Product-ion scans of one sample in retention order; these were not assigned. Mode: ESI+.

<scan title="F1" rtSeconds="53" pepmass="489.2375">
<MZ>85.025 130.029 169.018 181.053 187.030 197.129 199.070 217.072 240.128 251.082 264.050 286.105 311.118 311.156 326.100 328.999 329.124 330.132 331.107 332.132 354.119 486.191</MZ>
<height>8 8 24 16 15 6 11 11 10 7 11 7 32 8 9 7 100 36 16 9 7 7</height>
</scan>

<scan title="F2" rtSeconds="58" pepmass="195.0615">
<MZ>85.030 89.065 97.096 120.079 123.044 135.044 135.077 136.053 137.054 143.108 151.074 151.109 164.065 167.043 170.078 173.047 176.069 177.008 177.117 186.095 191.993 195.063</MZ>
<height>7 8 5 5 6 4 7 8 6 6 5 5 5 5 8 5 6 8 5 6 6 100</height>
</scan>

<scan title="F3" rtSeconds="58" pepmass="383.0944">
<MZ>149.099 151.073 165.069 172.061 181.080 183.100 184.107 191.073 207.063 209.085 212.087 217.035 221.048 223.093 225.109 226.076 226.113 227.085 227.124 341.036 381.079 383.097</MZ>
<height>10 10 8 10 28 44 11 11 16 9 15 11 9 38 57 15 9 15 9 9 12 100</height>
</scan>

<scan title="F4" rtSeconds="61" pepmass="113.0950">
<MZ>89.936 95.048 96.079 100.944 111.044 113.096</MZ>
<height>11 20 14 10 10 100</height>
</scan>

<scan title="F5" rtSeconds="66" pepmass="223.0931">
<MZ>85.064 90.021 111.086 123.049 145.046 149.093 158.076 169.060 180.040 181.059 184.075 187.028 195.067 198.959 205.037 207.135 213.079 214.090 215.059 215.091 221.074 223.093</MZ>
<height>5 6 4 4 5 5 4 4 7 6 5 4 6 5 4 6 4 4 6 4 4 100</height>
</scan>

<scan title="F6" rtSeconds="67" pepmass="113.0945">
<MZ>90.946 95.034 97.066 113.095</MZ>
<height>7 6 11 100</height>
</scan>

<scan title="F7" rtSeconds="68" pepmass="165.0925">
<MZ>81.054 95.084 105.016 109.025 109.097 116.947 123.039 123.081 125.061 129.036 132.013 133.083 137.060 137.093 140.041 143.104 145.059 148.080 148.110 165.091</MZ>
<height>8 10 7 6 5 5 7 69 5 7 7 6 9 10 8 5 11 6 100 47</height>
</scan>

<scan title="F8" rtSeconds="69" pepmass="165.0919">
<MZ>86.022 96.067 102.968 119.071 119.088 122.102 123.079 128.991 133.088 137.095 147.081 148.110 154.023 154.053 155.018 165.091</MZ>
<height>12 8 10 7 7 9 53 5 11 28 6 100 9 7 11 50</height>
</scan>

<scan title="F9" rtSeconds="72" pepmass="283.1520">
<MZ>110.029 133.029 147.088 154.063 170.124 180.070 182.052 187.034 191.066 193.054 196.049 197.072 199.077 215.031 227.060 243.053 249.122 249.151 264.048 265.160 281.096 283.152</MZ>
<height>6 9 11 8 8 7 7 10 7 10 10 10 9 7 7 7 8 7 7 7 7 100</height>
</scan>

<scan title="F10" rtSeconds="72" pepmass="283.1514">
<MZ>84.080 126.040 128.035 140.052 150.972 151.073 152.055 159.083 165.089 177.050 187.110 189.041 191.067 215.069 223.095 239.154 247.130 262.058 266.113 281.099 281.147 283.152</MZ>
<height>4 8 5 7 7 12 4 4 4 5 6 6 6 5 5 5 12 6 10 5 5 100</height>
</scan>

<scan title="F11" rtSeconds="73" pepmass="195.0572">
<MZ>95.050 98.972 99.079 108.038 123.084 127.040 133.032 135.047 139.075 141.975 147.066 150.086 154.051 154.085 164.987 169.051 176.077 177.079 177.110</MZ>
<height>46 40 100 48 91 38 41 35 33 40 83 43 54 25 63 25 43 38 41</height>
</scan>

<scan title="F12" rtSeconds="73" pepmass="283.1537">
<MZ>119.085 123.082 125.054 130.123 133.027 153.048 162.068 174.072 195.125 198.068 204.079 205.064 205.115 212.063 225.108 232.109 233.042 252.063 253.112 257.077 266.133 283.152</MZ>
<height>7 8 6 7 8 8 8 10 6 11 12 8 7 11 8 7 7 11 8 8 7 100</height>
</scan>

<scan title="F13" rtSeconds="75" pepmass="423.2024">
<MZ>139.039 149.062 161.016 183.095 212.103 217.097 219.080 221.068 223.094 224.099 225.111 227.082 233.062 253.107 257.056 267.154 291.086 292.091 303.083 316.125 325.059 347.130</MZ>
<height>26 4 4 4 5 5 4 6 100 4 61 5 5 5 4 6 31 5 5 4 4 5</height>
</scan>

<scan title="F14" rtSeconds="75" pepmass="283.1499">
<MZ>122.022 125.018 130.090 142.999 148.078 181.138 183.096 185.088 195.081 207.176 211.099 217.075 218.079 225.142 236.074 239.066 244.061 249.148 264.079 265.068 266.134 283.153</MZ>
<height>7 8 7 7 8 6 6 6 6 6 8 7 8 6 6 11 6 6 7 6 7 100</height>
</scan>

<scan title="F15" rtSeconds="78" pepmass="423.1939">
<MZ>123.043 139.038 181.074 182.074 205.052 207.071 221.073 223.093 224.097 225.109 237.067 239.068 264.087 267.117 291.087 309.089 421.126</MZ>
<height>7 10 2 2 2 3 5 100 9 46 3 3 3 2 43 2 2</height>
</scan>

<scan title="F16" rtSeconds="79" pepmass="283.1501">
<MZ>111.082 112.990 125.043 131.910 133.031 134.091 136.060 151.071 154.962 159.048 174.950 178.029 181.045 203.095 209.021 223.097 239.144 254.093 263.049 265.064 265.121 283.151</MZ>
<height>7 6 6 6 5 7 5 6 14 5 10 7 7 5 8 6 8 6 6 5 5 100</height>
</scan>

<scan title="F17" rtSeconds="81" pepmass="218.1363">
<MZ>81.068 95.083 97.065 99.042 125.059 127.076 141.090 147.051 153.021 153.038 153.086 155.102 165.094 171.035 177.095 181.123 183.101 184.102 199.068 201.110 208.081 213.044</MZ>
<height>6 9 8 18 10 8 9 6 7 7 9 23 14 9 9 13 100 6 8 29 7 7</height>
</scan>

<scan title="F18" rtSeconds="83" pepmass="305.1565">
<MZ>100.086 116.948 124.055 130.988 137.061 138.060 139.033 151.036 153.023 153.057 159.115 183.083 197.080 205.082 208.067 217.085 238.099 247.110 268.139 273.115 287.120 305.159</MZ>
<height>9 7 7 7 8 7 7 8 12 7 7 7 8 12 9 7 8 8 8 8 7 100</height>
</scan>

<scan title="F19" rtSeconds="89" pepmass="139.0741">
<MZ>79.015 82.966 82.990 95.046 95.086 97.030 97.064 97.991 113.097 116.031 117.041 121.076 139.075</MZ>
<height>31 24 70 81 35 48 64 40 41 30 32 23 100</height>
</scan>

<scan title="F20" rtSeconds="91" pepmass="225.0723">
<MZ>123.076 129.048 148.107 149.105 150.092 153.062 163.084 163.116 164.933 165.090 169.046 173.132 179.038 181.100 184.144 184.958 189.085 190.994 195.067 205.076 208.128 223.076</MZ>
<height>58 37 56 68 58 53 47 39 40 39 47 61 39 37 42 39 100 58 53 58 46 51</height>
</scan>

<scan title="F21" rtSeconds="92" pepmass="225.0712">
<MZ>88.077 99.044 105.069 121.066 122.099 135.116 139.024 143.101 149.098 151.037 154.940 169.091 179.131 181.085 183.029 193.119 207.044 207.100 207.185 209.100 223.062 225.073</MZ>
<height>12 19 12 13 13 14 15 14 13 30 12 17 14 30 14 13 17 14 13 18 12 100</height>
</scan>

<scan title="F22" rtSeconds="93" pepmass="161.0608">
<MZ>98.067 98.976 103.023 116.033 117.054 121.027 125.058 129.038 138.043 147.047 147.069 148.057 161.063</MZ>
<height>8 8 11 8 8 11 6 10 30 20 10 11 100</height>
</scan>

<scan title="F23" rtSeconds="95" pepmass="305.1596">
<MZ>82.979 93.020 109.060 123.045 137.060 138.065 149.055 155.001 171.089 191.060 202.029 212.132 213.092 217.035 251.083 273.116 274.133 277.100 288.205 289.118 295.110 305.157</MZ>
<height>1 1 1 1 11 3 1 1 1 1 1 1 1 1 1 2 1 1 1 2 1 100</height>
</scan>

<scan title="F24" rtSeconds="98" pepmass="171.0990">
<MZ>81.070 83.081 93.068 96.021 107.084 111.008 112.009 112.049 114.051 122.033 125.095 126.024 129.036 130.045 131.032 136.084 142.060 143.108 153.095 159.044 159.068 171.099</MZ>
<height>7 7 9 6 5 6 6 6 4 4 8 4 6 6 4 5 11 5 11 5 8 100</height>
</scan>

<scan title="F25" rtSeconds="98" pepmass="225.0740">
<MZ>97.029 99.041 109.067 124.046 127.078 135.086 139.038 165.018 181.090 183.033 184.138 185.012 189.082 195.116 207.103 207.144 212.051 213.041 216.032 222.987 223.094 225.072</MZ>
<height>6 12 7 9 7 7 18 7 6 23 9 9 7 7 6 9 7 7 6 7 23 100</height>
</scan>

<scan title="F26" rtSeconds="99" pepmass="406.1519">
<MZ>86.061 104.070 121.025 128.059 139.033 151.040 152.042 185.108 203.087 205.086 207.134 208.085 209.083 211.072 221.079 233.089 264.065 282.067 303.084 304.078 351.148 368.200</MZ>
<height>11 21 16 10 10 25 20 10 13 9 8 20 19 9 12 12 13 9 100 9 10 8</height>
</scan>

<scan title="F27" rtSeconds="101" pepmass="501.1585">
<MZ>139.033 145.049 148.074 162.059 169.091 171.051 251.084 255.121 263.060 266.180 267.115 271.131 291.083 297.131 299.144 311.106 313.081 334.090 335.044 369.122 402.133 501.162</MZ>
<height>17 10 9 8 11 8 8 14 8 11 11 9 12 22 23 9 12 10 15 10 11 100</height>
</scan>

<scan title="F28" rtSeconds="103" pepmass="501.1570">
<MZ>137.043 137.061 147.045 153.113 168.993 185.083 200.111 234.124 241.074 255.116 261.074 269.080 283.156 299.152 310.103 343.105 375.124 380.047 418.117 420.297 453.094 501.153</MZ>
<height>5 13 5 5 6 5 4 5 5 6 6 6 9 7 5 6 5 6 5 6 5 100</height>
</scan>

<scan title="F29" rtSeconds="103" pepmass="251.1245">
<MZ>81.069 83.084 109.066 109.997 129.070 132.090 161.038 161.101 170.058 174.024 179.068 183.069 193.047 197.102 209.049 210.974 215.102 215.129 219.044 232.146 237.043 251.126</MZ>
<height>13 9 6 7 5 8 7 11 5 10 9 8 5 14 6 6 6 10 6 6 6 100</height>
</scan>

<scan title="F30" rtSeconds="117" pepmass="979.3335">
<MZ>185.080 498.151 499.148 501.159 502.160 503.165 737.225</MZ>
<height>6 11 3 100 23 3 2</height>
</scan>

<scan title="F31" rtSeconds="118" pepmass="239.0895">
<MZ>83.079 93.034 101.056 109.067 111.044 111.079 121.100 125.097 126.065 128.038 135.083 138.078 140.076 150.048 153.091 157.053 162.025 175.075 183.098 189.045 197.121 239.090</MZ>
<height>9 8 8 11 8 9 9 16 8 11 17 8 8 8 8 8 9 8 13 8 9 100</height>
</scan>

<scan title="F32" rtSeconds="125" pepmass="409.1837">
<MZ>109.101 177.010 181.047 203.063 209.077 221.081 223.093 225.077 228.068 235.126 241.138 251.117 277.096 278.165 292.129 314.122 347.160 365.150 391.194 407.177 407.220 409.184</MZ>
<height>2 2 2 2 15 2 9 2 2 2 3 2 3 2 2 2 2 3 3 3 2 100</height>
</scan>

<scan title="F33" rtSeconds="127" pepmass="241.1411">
<MZ>85.031 123.080 127.078 128.109 135.075 137.092 143.109 149.101 178.126 179.073 195.065 195.100 197.050 205.122 207.138 211.093 213.143 223.096 223.129 225.157 236.963 241.142</MZ>
<height>7 5 5 4 4 4 4 5 4 4 7 5 6 5 7 4 4 6 7 4 5 100</height>
</scan>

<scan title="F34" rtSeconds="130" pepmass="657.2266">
<MZ>97.065 156.010 157.009 189.130 207.138 225.149 259.164 269.142 271.030 272.033 273.027 283.148 339.144 395.160 397.185 399.197 409.181 410.186 472.118 518.985 599.474 606.947</MZ>
<height>3 47 5 4 5 4 3 4 100 11 7 5 2 3 2 2 11 4 2 2 3 2</height>
</scan>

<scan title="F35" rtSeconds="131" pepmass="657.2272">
<MZ>156.011 157.013 207.135 225.152 269.135 271.033 272.034 273.029 409.182</MZ>
<height>32 2 4 2 3 100 14 9 3</height>
</scan>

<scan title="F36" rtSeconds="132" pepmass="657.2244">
<MZ>108.046 123.080 156.009 157.013 161.132 189.127 207.136 225.158 269.112 271.032 272.037 272.094 273.028 283.114 325.155 355.157 385.218 395.171 409.178</MZ>
<height>3 2 44 3 2 2 6 3 2 100 12 2 15 2 2 3 3 3 6</height>
</scan>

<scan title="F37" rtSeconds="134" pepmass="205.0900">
<MZ>83.051 100.995 112.990 119.087 123.045 123.082 125.096 128.048 131.084 137.097 141.092 143.021 148.067 149.097 161.064 163.027 164.082 175.070 181.037 183.077 189.036 205.091</MZ>
<height>2 2 1 2 2 2 2 2 2 2 3 2 3 3 9 6 2 2 2 19 2 100</height>
</scan>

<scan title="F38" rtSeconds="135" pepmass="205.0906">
<MZ>91.030 119.057 123.079 137.099 139.054 141.025 149.096 158.052 159.097 161.062 161.096 163.028 163.048 163.113 165.090 183.080 185.038 186.088 187.092 189.045 189.086 205.091</MZ>
<height>2 2 3 2 3 2 4 2 2 3 2 3 2 3 2 10 2 2 2 4 2 100</height>
</scan>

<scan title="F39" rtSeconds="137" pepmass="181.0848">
<MZ>85.030 95.083 105.066 107.048 107.083 121.117 123.083 123.113 124.037 125.058 132.037 135.113 137.093 140.984 145.053 152.135 153.072 155.006 163.013 165.088 171.044 181.085</MZ>
<height>13 8 8 7 6 12 11 8 6 7 9 7 14 8 12 8 14 8 10 13 10 100</height>
</scan>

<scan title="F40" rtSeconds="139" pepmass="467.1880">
<MZ>87.042 111.041 133.049 135.115 151.081 153.126 154.129 225.116 239.125 251.116 265.108 265.138 266.098 267.120 267.154 283.152 374.155 449.181 464.182 464.684 465.233 467.190</MZ>
<height>2 2 2 3 1 14 2 4 4 1 1 3 1 1 1 2 1 4 5 2 3 100</height>
</scan>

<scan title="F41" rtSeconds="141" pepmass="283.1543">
<MZ>139.073 143.085 160.085 171.124 195.097 201.135 207.096 217.124 219.134 223.093 223.134 234.078 239.129 247.136 248.946 251.087 265.139 266.149 277.141 281.106 281.139 283.150</MZ>
<height>3 2 2 2 4 2 2 3 3 2 4 2 3 6 2 5 15 5 2 2 5 100</height>
</scan>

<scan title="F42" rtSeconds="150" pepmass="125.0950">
<MZ>79.051 81.073 83.058 91.053 97.062 97.101 107.084 125.095</MZ>
<height>10 4 6 4 4 12 9 100</height>
</scan>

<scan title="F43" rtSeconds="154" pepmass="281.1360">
<MZ>109.102 121.069 123.040 135.079 137.099 139.034 144.090 165.088 181.103 183.099 200.088 207.067 211.074 212.078 219.082 223.094 235.092 237.084 264.176 265.141 279.134 281.135</MZ>
<height>4 4 9 3 4 11 3 6 4 5 6 4 9 8 3 4 3 5 3 12 11 100</height>
</scan>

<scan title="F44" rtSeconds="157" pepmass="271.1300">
<MZ>99.042 109.062 125.055 139.053 145.019 145.099 149.098 161.065 163.032 187.114 189.042 207.057 209.118 217.119 227.108 233.074 235.133 249.117 250.113 253.181 269.137 271.132</MZ>
<height>4 4 4 5 4 4 5 5 5 3 6 8 4 7 14 4 8 12 3 4 7 100</height>
</scan>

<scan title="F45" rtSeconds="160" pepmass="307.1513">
<MZ>125.066 127.038 139.035 139.068 147.121 151.069 162.144 167.068 175.024 177.120 194.077 207.050 211.098 214.111 228.080 243.170 289.141 289.170 290.138 291.155 305.138 307.152</MZ>
<height>3 6 3 3 4 3 5 4 3 3 4 3 6 3 3 3 4 6 3 6 9 100</height>
</scan>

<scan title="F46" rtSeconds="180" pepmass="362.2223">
<MZ>89.059 90.064 102.067 111.071 121.100 124.083 125.086 133.085 155.099 167.067 175.094 177.114 199.125 213.108 221.136 242.114 255.105 287.158 291.185 307.191 309.207 327.209</MZ>
<height>100 8 29 8 7 23 9 77 18 8 6 43 11 6 16 6 6 7 9 8 11 8</height>
</scan>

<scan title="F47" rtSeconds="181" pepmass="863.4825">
<MZ>125.090 133.085 187.120 211.080 243.076 281.157 300.170 305.111 317.185 349.203 381.182 381.211 384.181 389.214 423.199 469.289 532.220 732.241 859.532 860.538 861.525 863.484</MZ>
<height>1 2 2 1 1 2 1 1 1 1 1 1 2 1 1 1 1 1 2 2 1 100</height>
</scan>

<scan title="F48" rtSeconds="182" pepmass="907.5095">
<MZ>89.059 133.085 151.038 181.052 239.071 313.138 317.170 367.229 383.200 393.235 695.790 886.528 903.557 904.558 905.584 907.508</MZ>
<height>1 2 1 1 1 1 1 1 1 1 1 1 2 1 1 100</height>
</scan>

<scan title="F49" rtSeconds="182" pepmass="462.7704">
<MZ>87.043 89.060 101.057 133.084 166.092 177.109 233.071 247.137 251.074 261.130 265.154 313.176 349.186 357.199 361.184 365.688 393.209 443.265 454.256 454.758 455.266 461.205</MZ>
<height>15 64 12 86 15 28 12 22 12 14 17 16 17 15 18 12 34 28 100 34 30 12</height>
</scan>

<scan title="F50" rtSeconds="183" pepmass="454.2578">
<MZ>89.059 99.046 101.059 133.085 144.075 177.113 183.110 210.114 217.106 225.121 247.128 283.147 291.164 349.181 393.215 405.209 437.235 443.260 443.766 449.236 451.266 452.236</MZ>
<height>100 17 36 85 16 35 13 13 13 14 16 14 17 20 27 19 44 12 26 13 16 19</height>
</scan>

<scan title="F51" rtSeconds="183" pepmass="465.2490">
<MZ>89.059 125.060 133.085 135.119 177.111 233.073 237.109 251.117 263.121 393.205 405.216 409.205 410.234 437.234 440.722 449.241 454.257 454.763 462.244 462.743 463.240 465.250</MZ>
<height>7 2 5 2 2 2 2 2 3 2 3 2 2 3 3 2 11 4 19 12 11 100</height>
</scan>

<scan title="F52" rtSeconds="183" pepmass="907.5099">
<MZ>127.075 133.085 181.050 228.106 233.085 259.156 296.152 334.714 431.156 437.217 445.656 446.171 493.227 500.194 509.272 557.229 586.109 886.532 903.553 904.567 904.742 907.508</MZ>
<height>1 1 1 1 1 1 1 1 2 1 1 1 1 1 1 1 1 1 2 1 1 100</height>
</scan>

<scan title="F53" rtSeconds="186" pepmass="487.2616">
<MZ>89.059 133.085 145.086 172.088 173.079 177.109 181.049 191.092 231.121 233.141 335.136 335.185 410.250 437.234 462.235 467.262 476.273 476.772 484.252 484.754 485.257 487.261</MZ>
<height>7 10 11 3 3 2 3 3 2 3 2 3 2 3 3 3 10 6 29 19 10 100</height>
</scan>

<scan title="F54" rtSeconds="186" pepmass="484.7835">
<MZ>89.059 127.110 133.085 145.083 172.094 177.112 187.101 189.040 229.138 233.072 259.151 291.162 349.184 393.204 432.245 437.239 454.256 465.272 473.794 476.269 476.771 483.252</MZ>
<height>95 20 66 52 19 36 20 25 20 18 18 25 20 27 18 18 18 25 27 70 39 100</height>
</scan>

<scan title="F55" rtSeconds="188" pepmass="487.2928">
<MZ>87.042 89.059 101.059 131.067 133.086 134.088 145.084 155.098 161.098 177.112 181.044 195.122 214.129 221.138 258.152 309.188 327.197 371.228 383.225 415.258 484.746 485.261</MZ>
<height>8 72 12 6 100 6 10 10 6 42 5 7 6 17 6 7 7 8 7 6 6 14</height>
</scan>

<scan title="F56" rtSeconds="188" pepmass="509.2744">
<MZ>89.060 101.059 133.085 177.113 181.049 182.051 199.061 325.093 343.103 393.212 437.237 449.236 481.264 493.257 498.290 498.790 499.287 506.267 506.770 507.223 507.269 509.275</MZ>
<height>3 3 6 3 64 11 6 7 10 3 5 3 4 3 7 5 4 25 20 5 14 100</height>
</scan>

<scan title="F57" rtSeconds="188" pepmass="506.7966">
<MZ>89.058 109.067 133.084 145.049 165.087 181.049 182.050 183.096 189.043 199.061 233.068 305.136 325.093 343.104 393.206 437.236 487.293 489.240 495.811 498.283 498.787 505.220</MZ>
<height>19 5 25 7 5 100 7 6 5 15 5 5 10 28 6 6 6 6 6 30 15 9</height>
</scan>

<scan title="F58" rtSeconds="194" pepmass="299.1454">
<MZ>79.054 99.044 107.090 111.082 137.094 144.015 151.110 155.110 191.100 205.119 221.154 223.099 242.114 243.147 247.170 251.101 264.174 267.131 280.199 283.139 297.167 299.148</MZ>
<height>8 14 8 9 9 10 8 13 7 8 14 8 11 8 7 7 9 8 7 9 17 100</height>
</scan>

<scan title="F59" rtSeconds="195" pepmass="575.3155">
<MZ>89.057 133.085 177.111 181.046 187.095 207.065 265.139 295.142 335.184 393.206 481.256 525.296 537.307 564.321 564.828 565.323 572.303 572.807 573.194 573.316 573.806 575.314</MZ>
<height>5 7 3 2 2 3 2 3 3 3 2 2 2 10 8 2 22 14 2 7 3 100</height>
</scan>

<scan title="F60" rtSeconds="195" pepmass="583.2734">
<MZ>121.065 139.075 140.077 157.084 191.141 229.080 247.131 265.142 266.146 279.122 283.115 301.132 302.130 303.128 335.188 337.209 371.145 565.259 580.305 581.256 581.300 581.344</MZ>
<height>27 100 14 21 6 8 7 57 12 7 9 49 8 6 7 6 6 11 23 9 25 12</height>
</scan>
